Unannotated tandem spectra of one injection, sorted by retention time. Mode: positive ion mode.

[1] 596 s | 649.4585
621.4179 66
563.3782 68
505.3369 73
447.2926 100
439.2793 43
410.2593 49
391.2333 42
389.2542 80
175.1368 44
117.0955 75

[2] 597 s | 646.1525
644.0943 61
643.7598 100
643.4258 84
621.4198 43
563.3763 44
505.3347 52
447.2937 56
389.2540 51
175.1370 43
117.0961 58

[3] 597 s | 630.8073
621.4169 59
563.3781 74
505.3357 72
463.2883 48
447.2941 90
405.2481 48
389.2539 91
233.1786 49
175.1376 63
117.0957 100

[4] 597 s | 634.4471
621.4202 65
563.3775 69
505.3367 79
463.2906 53
447.2936 100
446.2877 46
405.2480 46
389.2534 83
175.1372 61
117.0961 80

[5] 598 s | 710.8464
707.4683 59
679.4586 42
563.3738 41
505.3297 47
447.2931 51
233.1779 57
175.1368 89
157.1266 48
133.0906 44
117.0960 100

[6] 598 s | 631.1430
621.4191 67
579.3718 41
563.3767 61
505.3373 79
463.2892 42
447.2948 100
405.2482 47
389.2527 74
175.1378 60
117.0960 71

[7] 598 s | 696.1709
693.1303 49
505.3343 36
447.2921 43
419.2637 41
233.1788 41
175.1366 83
157.1268 50
133.0906 49
117.0959 100
99.0854 38

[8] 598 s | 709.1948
707.4682 80
707.1332 100
706.7989 68
621.4162 41
563.3751 47
505.3315 45
447.2903 41
233.1792 34
175.1377 62
117.0960 76

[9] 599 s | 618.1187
593.3889 52
563.3781 67
535.3463 40
505.3366 72
477.3055 49
447.2951 100
419.2631 60
389.2538 72
175.1381 47
117.0956 81

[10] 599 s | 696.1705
692.7943 36
563.3801 38
505.3356 37
447.2945 44
389.2547 42
233.1791 42
175.1379 78
157.1272 46
117.0958 100
115.0810 45

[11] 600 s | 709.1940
707.4677 83
707.1345 100
706.7982 89
679.4606 40
621.4168 47
563.3751 56
505.3337 61
447.2928 56
175.1371 54
117.0962 78

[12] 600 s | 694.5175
692.7972 79
692.4592 80
692.1271 74
679.4581 45
621.4199 48
505.3369 48
447.2933 63
175.1370 76
157.1272 48
117.0960 100

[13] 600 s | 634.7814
621.4203 64
563.3789 74
505.3355 69
447.2948 100
446.2892 42
417.2675 43
405.2473 39
389.2525 75
388.2466 43
117.0967 44

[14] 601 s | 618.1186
593.3882 47
563.3790 52
505.3365 73
477.3040 51
447.2954 100
424.2751 41
419.2633 51
389.2538 80
175.1369 49
117.0962 72

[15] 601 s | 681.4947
679.4563 53
621.4186 51
563.3777 46
447.2967 62
389.2529 46
233.1795 53
175.1373 76
157.1265 45
117.0961 100
99.0865 49

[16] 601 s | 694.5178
692.7944 61
692.4578 100
692.1235 75
621.4181 46
563.3769 45
505.3376 55
447.2950 54
389.2539 45
175.1369 63
117.0959 73

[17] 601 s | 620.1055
593.3884 44
563.3762 65
505.3362 72
482.3171 39
477.3036 42
447.2950 100
424.2746 50
419.2633 57
389.2537 78
117.0958 74

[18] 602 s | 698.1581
679.4617 73
621.4196 78
563.3774 71
505.3371 74
483.3060 49
447.2951 100
425.2669 50
389.2542 77
175.1376 68
117.0962 95

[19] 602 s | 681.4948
679.4590 58
621.4180 57
563.3799 54
505.3367 65
447.2953 74
389.2541 51
233.1784 47
175.1375 73
117.0961 100
99.0859 43

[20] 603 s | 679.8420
678.1181 89
677.7828 88
677.4476 87
621.4184 57
505.3362 70
447.2936 74
389.2527 68
233.1795 58
175.1370 95
117.0958 100

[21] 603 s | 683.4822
679.4611 66
621.4214 63
563.3769 69
505.3364 91
490.3158 65
447.2951 94
432.2739 61
389.2539 78
175.1374 84
117.0963 100

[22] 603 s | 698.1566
679.4599 63
621.4202 79
563.3786 71
505.3372 88
483.3072 52
447.2943 100
425.2655 52
389.2544 68
175.1371 54
117.0960 80

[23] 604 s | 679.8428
678.1188 80
677.7836 100
677.4498 97
621.4186 53
563.3766 48
505.3366 54
447.2955 59
389.2536 52
175.1375 53
117.0964 77

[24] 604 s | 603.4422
563.3799 70
505.3359 61
491.3238 58
447.2962 100
433.2792 75
431.2818 48
389.2546 77
375.2389 52
175.1383 50
117.0961 67

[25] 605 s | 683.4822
679.4619 72
667.4254 51
621.4200 67
563.3787 66
505.3372 79
490.3145 57
461.2957 55
447.2946 100
389.2531 74
117.0959 77

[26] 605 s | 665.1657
663.4421 63
663.1086 63
662.7753 52
621.4206 63
563.3768 58
505.3362 64
447.2953 78
389.2552 55
175.1375 72
117.0962 100

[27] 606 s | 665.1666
663.1074 74
662.7726 66
623.3996 54
621.4200 63
563.3781 60
505.3355 84
447.2956 91
389.2532 63
175.1376 69
117.0959 100

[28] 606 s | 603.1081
563.3777 66
549.3617 51
505.3361 90
491.3214 58
460.3046 52
447.2933 100
433.2777 69
389.2535 94
175.1382 52
117.0955 63

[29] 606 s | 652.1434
637.4144 48
621.4190 61
563.3782 73
505.3366 72
463.2903 50
447.2947 89
389.2518 59
175.1382 82
157.1267 64
117.0961 100

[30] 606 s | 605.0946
563.3807 66
505.3375 79
491.3186 73
460.3022 49
447.2963 97
433.2794 71
431.2827 48
389.2529 100
375.2391 56
117.0968 64

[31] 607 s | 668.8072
621.4214 63
563.3771 60
505.3365 78
497.3216 49
447.2948 100
439.2828 52
410.2605 59
389.2536 83
175.1376 56
117.0959 75

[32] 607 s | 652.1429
637.4150 48
621.4205 65
563.3784 68
505.3361 80
463.2897 50
447.2955 100
405.2477 50
389.2536 72
175.1372 76
117.0959 98

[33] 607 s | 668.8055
621.4192 69
563.3782 72
505.3368 82
468.3026 60
447.2957 100
439.2825 54
410.2604 59
389.2536 72
175.1373 50
117.0960 77

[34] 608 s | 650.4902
637.4138 50
621.4198 63
563.3771 67
505.3355 83
447.2935 100
405.2490 51
389.2519 72
175.1371 68
157.1263 47
117.0958 89

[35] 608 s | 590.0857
563.3774 69
505.3369 90
496.3315 31
447.2943 100
438.2916 36
409.2704 47
389.2537 87
331.2125 32
175.1381 35
117.0964 52

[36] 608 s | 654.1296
637.4132 53
621.4185 76
563.3785 75
505.3370 81
475.3088 51
447.2939 100
446.2885 57
389.2524 77
175.1374 64
117.0962 80

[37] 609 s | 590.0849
563.3785 59
505.3367 64
467.3123 34
447.2960 100
438.2915 32
409.2710 36
389.2541 66
331.2124 27
313.2021 29
117.0964 35

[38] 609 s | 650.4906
637.4121 48
621.4188 65
563.3793 63
505.3364 75
463.2894 46
447.2949 100
405.2480 51
389.2531 77
175.1376 64
117.0963 84

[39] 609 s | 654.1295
621.4194 71
563.3754 59
505.3352 74
475.3088 47
447.2947 100
446.2882 48
417.2671 49
389.2535 76
175.1374 47
117.0961 69

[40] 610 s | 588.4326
563.3766 69
505.3357 90
467.3119 39
447.2958 100
438.2895 49
409.2711 41
389.2547 87
380.2508 45
313.2025 37
117.0959 48

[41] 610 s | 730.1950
726.8179 61
621.4177 54
563.3700 46
505.3341 51
447.2919 61
389.2517 45
233.1775 45
175.1368 85
157.1268 51
117.0960 100

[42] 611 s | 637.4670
621.4188 75
563.3763 74
535.3467 50
505.3359 84
477.3058 52
447.2958 100
419.2640 63
389.2545 75
175.1370 58
117.0960 86

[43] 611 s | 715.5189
712.4708 36
712.1418 41
679.4617 34
447.2934 35
233.1779 40
175.1373 72
157.1271 57
133.0907 43
117.0964 100
99.0857 43

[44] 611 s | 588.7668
563.3782 79
506.3397 31
505.3374 80
496.3323 31
447.2950 100
438.2906 54
409.2679 38
389.2528 93
380.2483 34
117.0960 37

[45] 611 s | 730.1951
726.8163 49
679.4572 53
621.4170 58
563.3740 59
505.3324 56
447.2910 66
389.2473 42
175.1369 68
157.1261 42
117.0959 100

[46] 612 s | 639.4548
621.4196 71
563.3768 89
505.3357 82
477.3056 59
447.2942 100
424.2749 78
419.2628 62
395.2539 56
389.2532 89
117.0962 67

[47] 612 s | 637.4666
621.4198 70
563.3793 57
535.3470 49
505.3373 77
477.3055 51
447.2953 100
419.2649 62
389.2536 77
175.1374 54
117.0962 77

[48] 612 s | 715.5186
712.4731 46
712.1405 46
679.4651 50
621.4203 49
563.3784 47
505.3369 55
447.2957 63
389.2539 44
175.1372 92
117.0961 100

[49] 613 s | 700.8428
697.8037 42
697.4653 38
621.4194 40
505.3374 40
447.2944 47
175.1378 86
157.1267 57
117.0960 100
115.0804 48
99.0855 38

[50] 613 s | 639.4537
621.4221 64
593.3899 46
563.3781 66
505.3375 76
482.3166 52
453.2960 54
447.2954 100
419.2632 53
389.2535 66
117.0957 64

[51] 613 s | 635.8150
621.4203 69
593.3889 50
563.3773 72
505.3353 87
477.3044 63
447.2950 100
419.2638 58
389.2529 68
175.1367 58
117.0959 75

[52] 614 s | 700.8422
679.4618 45
621.4216 43
563.3774 44
505.3378 57
447.2946 63
389.2544 49
233.1788 44
175.1372 80
117.0960 100
99.0859 41

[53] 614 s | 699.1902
697.4688 75
697.1301 100
696.7971 79
679.4640 46
621.4188 50
505.3366 54
447.2946 51
389.2543 46
175.1377 83
117.0959 90

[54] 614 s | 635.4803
621.4218 73
593.3915 66
563.3796 83
535.3477 58
505.3362 88
447.2962 100
419.2634 63
389.2543 79
175.1374 66
117.0962 99

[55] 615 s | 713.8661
712.1417 60
711.8057 76
711.4691 100
621.4191 46
563.3773 38
505.3380 43
447.2951 41
389.2546 40
175.1374 53
117.0961 65

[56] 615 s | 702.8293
679.4612 76
621.4188 79
505.3349 86
490.3152 76
461.2939 85
447.2950 100
432.2721 75
389.2531 71
175.1371 77
117.0960 98

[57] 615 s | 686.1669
679.4601 38
621.4193 51
563.3773 44
505.3373 48
447.2952 59
389.2539 43
175.1376 71
157.1272 46
117.0964 100
99.0858 50

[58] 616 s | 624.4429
621.4196 81
607.4047 60
563.3787 68
505.3361 88
491.3202 63
447.2949 100
433.2803 75
389.2547 84
375.2384 59
117.0962 75

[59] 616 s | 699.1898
697.4665 69
697.1318 100
696.7966 89
621.4195 41
563.3785 38
505.3379 44
447.2949 58
389.2539 41
175.1371 59
117.0959 61

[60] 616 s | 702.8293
679.4602 89
621.4194 76
563.3789 78
505.3376 85
490.3140 62
461.2928 62
447.2938 100
389.2548 72
175.1374 62
117.0958 79

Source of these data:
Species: Mus musculus
Mass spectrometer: impact
Preparation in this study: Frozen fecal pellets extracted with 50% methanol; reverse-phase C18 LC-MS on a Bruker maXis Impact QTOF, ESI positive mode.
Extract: 50% methanol
Material: feces
Latitude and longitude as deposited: 32.84 N, 117.26 W
Method: LC-MS C18 positive ESI, maXis Impact
Time: day 90 post-infection
Infection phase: post
Health: healthy
Treatment: uninfected control
